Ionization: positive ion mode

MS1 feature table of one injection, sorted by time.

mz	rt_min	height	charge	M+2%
159.966	8.60	1.6e1	-	-
102.012	8.61	9.7e0	-	-
158.005	8.62	1.6e1	-	-
126.956	8.63	9.1e0	-	-
102.092	8.63	1.5e1	-	-
303.893	8.63	9.8e0	-	-
467.274	8.64	1.8e1	-	-
201.004	8.64	1.3e1	-	-
156.964	8.66	1.0e1	-	-
100.508	8.68	2.9e1	-	-
100.012	8.68	9.0e0	-	-
139.022	8.68	8.0e0	-	-
159.964	8.70	1.6e1	-	-
131.969	8.72	7.1e0	-	-
186.960	8.73	4.6e1	-	-
157.999	8.73	1.7e1	-	-
241.882	8.74	1.7e1	-	-
185.986	8.74	8.1e0	-	-
303.882	8.74	7.1e0	-	-
169.979	8.75	1.9e1	-	-
201.011	8.76	1.3e1	-	-
158.003	8.77	1.5e1	-	-
140.996	8.78	1.2e1	-	-
130.967	8.79	5.8e1	-	-
114.972	8.79	1.1e1	-	-
126.964	8.82	9.3e0	-	-
139.989	8.83	2.9e1	-	-
241.885	8.83	2.6e1	-	-
169.975	8.83	2.5e1	-	-
143.961	8.83	2.2e1	-	-
110.017	8.84	3.1e1	-	-
128.955	8.85	5.9e1	-	-
102.089	8.85	1.3e1	-	-
153.985	8.85	8.1e0	-	-
128.952	8.86	6.2e1	-	-
154.990	8.86	2.4e1	-	-
115.964	8.86	2.4e1	-	-
110.021	8.88	3.6e1	-	-
112.516	8.88	1.2e1	-	-
124.965	8.89	7.2e0	-	-
112.956	8.90	1.4e1	-	-
113.014	8.94	7.1e0	-	-
157.999	8.95	1.4e1	-	-
182.986	8.95	2.1e1	-	-
159.969	9.00	1.3e1	-	-
130.013	9.00	1.0e1	-	-
186.957	9.01	5.5e1	-	-
117.960	9.01	1.2e1	-	-
258.882	9.03	1.3e1	-	-
159.967	9.06	2.0e1	-	-
241.885	9.06	1.9e1	-	-
165.985	9.06	8.1e0	-	-
137.993	9.06	7.1e0	-	-
419.227	9.08	4.1e1	-	-
139.988	9.08	2.5e1	-	-
258.890	9.08	1.1e1	-	-
489.106	9.09	2.5e1	-	-
153.981	9.09	7.1e0	-	-
790.379	9.10	4.6e1	-	-
425.129	9.10	3.4e1	-	-
102.092	9.10	1.6e1	-	-
171.993	9.10	1.5e1	-	-
247.008	9.10	1.1e1	-	-
325.040	9.10	7.1e0	-	-
267.126	9.11	6.2e1	1	-
466.222	9.11	6.1e1	-	-
486.097	9.11	4.6e1	-	-
111.983	9.11	2.1e1	-	-
157.999	9.11	1.6e1	-	-
129.055	9.11	1.4e1	-	-
221.046	9.11	1.1e1	-	-
140.992	9.11	8.1e0	-	-
100.011	9.12	1.1e1	-	-
796.336	9.12	9.1e0	-	-
369.170	9.12	3.2e1	-	-
487.097	9.12	2.9e1	-	-
791.382	9.12	2.8e1	-	-
366.040	9.12	2.6e1	-	-
475.253	9.12	2.5e1	-	-
826.253	9.12	1.5e1	-	-
427.134	9.12	8.1e0	-	-
112.520	9.15	1.2e1	-	-
153.991	9.15	8.1e0	-	-
101.067	9.15	7.6e0	-	-
449.284	9.16	8.1e0	-	-
182.978	9.17	1.7e1	-	-
138.982	9.18	1.0e1	-	-
139.989	9.21	2.4e1	-	-
169.980	9.21	1.6e1	-	-
158.003	9.23	2.3e1	-	-
171.993	9.23	1.5e1	-	-
145.933	9.23	1.4e1	-	-
201.009	9.23	1.1e1	-	-
303.880	9.23	1.0e1	-	-
112.513	9.24	8.0e0	-	-
111.520	9.25	1.5e1	-	-
388.188	9.26	1.0e1	-	-
236.932	9.26	8.1e0	-	-
201.002	9.27	1.1e1	-	-
449.268	9.31	7.1e0	-	-
